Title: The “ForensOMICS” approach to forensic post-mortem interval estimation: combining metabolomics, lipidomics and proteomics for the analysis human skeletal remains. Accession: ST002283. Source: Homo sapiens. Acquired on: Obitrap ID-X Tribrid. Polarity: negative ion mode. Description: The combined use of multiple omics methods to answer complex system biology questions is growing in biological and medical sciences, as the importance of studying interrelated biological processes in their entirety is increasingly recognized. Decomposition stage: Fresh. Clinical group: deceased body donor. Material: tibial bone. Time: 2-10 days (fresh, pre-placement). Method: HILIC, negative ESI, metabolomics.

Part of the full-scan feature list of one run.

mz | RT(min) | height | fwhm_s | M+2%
934.667 | 6.50 | 1.1e5 | 22 | -
1030.723 | 6.50 | 1.1e5 | 56 | -
873.509 | 6.50 | 7.4e4 | 8 | -
890.640 | 6.50 | 5.9e4 | 34 | -
891.614 | 6.50 | 5.4e4 | 18 | -
560.347 | 6.51 | 4.9e4 | 36 | -
633.508 | 6.52 | 1.1e5 | 6 | -
844.528 | 6.52 | 8.6e4 | 7 | -
659.511 | 6.52 | 7.7e4 | 6 | -
885.605 | 6.53 | 1.1e5 | 7 | -
1027.753 | 6.53 | 1.1e5 | 22 | -
847.589 | 6.53 | 7.6e4 | 8 | -
765.550 | 6.53 | 6.4e4 | 9 | -
721.523 | 6.53 | 3.9e4 | 5 | -
760.555 | 6.54 | 7.6e4 | 4 | -
545.492 | 6.54 | 5.4e4 | 5 | -
852.576 | 6.54 | 3.9e4 | 13 | -
877.597 | 6.55 | 6.5e4 | 6 | -
727.533 | 6.55 | 6.0e4 | 8 | -
753.512 | 6.55 | 5.5e4 | 7 | -
1042.742 | 6.55 | 5.0e4 | 27 | -
781.610 | 6.55 | 4.4e4 | 5 | -
1063.762 | 6.55 | 4.1e4 | 12 | -
1043.697 | 6.55 | 3.9e4 | 10 | -
725.519 | 6.56 | 1.1e5 | 6 | -
737.556 | 6.56 | 1.0e5 | 9 | -
1052.725 | 6.56 | 4.5e4 | 16 | -
904.617 | 6.57 | 6.5e4 | 7 | -
768.568 | 6.57 | 4.0e4 | 7 | -
841.566 | 6.58 | 1.2e5 | 7 | -
815.601 | 6.58 | 9.5e4 | 13 | -
1047.730 | 6.58 | 7.8e4 | 31 | -
1012.698 | 6.58 | 5.4e4 | 23 | -
671.500 | 6.58 | 5.2e4 | 6 | -
748.504 | 6.58 | 5.1e4 | 4 | -
909.553 | 6.58 | 3.8e4 | 7 | -
837.635 | 6.59 | 1.4e5 | 5 | -
577.445 | 6.59 | 1.3e5 | 5 | -
1067.715 | 6.59 | 5.6e4 | 22 | -
773.376 | 6.59 | 5.5e4 | 15 | -
864.655 | 6.60 | 1.6e5 | 6 | -
767.565 | 6.60 | 7.3e4 | 6 | -
755.561 | 6.60 | 6.4e4 | 8 | -
709.551 | 6.61 | 2.0e5 | 8 | -
1093.736 | 6.61 | 5.2e4 | 13 | -
725.609 | 6.61 | 4.1e4 | 5 | -
903.614 | 6.62 | 8.6e4 | 10 | -
1077.739 | 6.62 | 8.2e4 | 17 | -
806.583 | 6.62 | 6.0e4 | 20 | -
623.450 | 6.62 | 5.9e4 | 6 | -
752.537 | 6.62 | 5.7e4 | 7 | -
724.607 | 6.62 | 5.1e4 | 10 | -
1068.718 | 6.62 | 4.3e4 | 14 | -
773.516 | 6.64 | 1.0e5 | 5 | -
831.595 | 6.64 | 5.6e4 | 17 | -
1012.763 | 6.64 | 4.2e4 | 13 | -
890.673 | 6.65 | 1.4e5 | 7 | -
805.579 | 6.65 | 1.2e5 | 18 | -
751.534 | 6.65 | 9.8e4 | 6 | -
793.581 | 6.65 | 7.5e4 | 11 | -
889.675 | 6.65 | 7.0e4 | 10 | -
452.921 | 6.65 | 5.9e4 | 15 | -
730.328 | 6.65 | 5.1e4 | 30 | -
798.615 | 6.65 | 5.0e4 | 10 | -
669.485 | 6.65 | 4.8e4 | 6 | -
710.554 | 6.65 | 4.6e4 | 7 | -
491.249 | 6.65 | 4.3e4 | 7 | -
768.605 | 6.66 | 1.3e5 | 10 | -
775.531 | 6.66 | 1.0e5 | 8 | -
482.331 | 6.66 | 5.4e4 | 53 | -
1018.726 | 6.66 | 4.4e4 | 14 | -
1078.742 | 6.67 | 5.2e4 | 15 | -
929.630 | 6.67 | 4.0e4 | 6 | -
832.634 | 6.68 | 2.1e5 | 13 | -
1011.759 | 6.68 | 1.4e5 | 18 | -
1038.749 | 6.68 | 4.8e4 | 14 | -
1037.701 | 6.68 | 4.4e4 | 9 | -
779.529 | 6.69 | 4.6e4 | 8 | -
754.589 | 6.69 | 3.9e4 | 16 | -
1051.721 | 6.69 | 6.8e4 | 18 | -
1066.705 | 6.69 | 4.6e4 | 21 | -
924.681 | 6.69 | 4.2e4 | 17 | -
812.631 | 6.69 | 4.0e4 | 8 | -
932.515 | 6.70 | 4.8e4 | 4 | -
875.582 | 6.70 | 4.8e4 | 4 | -
921.662 | 6.70 | 4.2e4 | 15 | -
830.620 | 6.72 | 8.4e4 | 7 | -
1036.732 | 6.72 | 7.8e4 | 6 | -
796.628 | 6.72 | 6.1e4 | 6 | -
1125.891 | 6.72 | 6.0e4 | 6 | -
811.589 | 6.72 | 4.9e4 | 41 | -
801.547 | 6.73 | 1.3e5 | 12 | -
938.532 | 6.73 | 7.9e4 | 6 | -
776.576 | 6.73 | 3.9e4 | 12 | -
1065.703 | 6.73 | 7.1e4 | 16 | -
926.658 | 6.73 | 4.2e4 | 14 | -
779.565 | 6.74 | 2.2e5 | 20 | -
593.488 | 6.74 | 1.7e5 | 6 | -
708.613 | 6.74 | 1.5e5 | 7 | -
908.632 | 6.74 | 7.6e4 | 4 | -
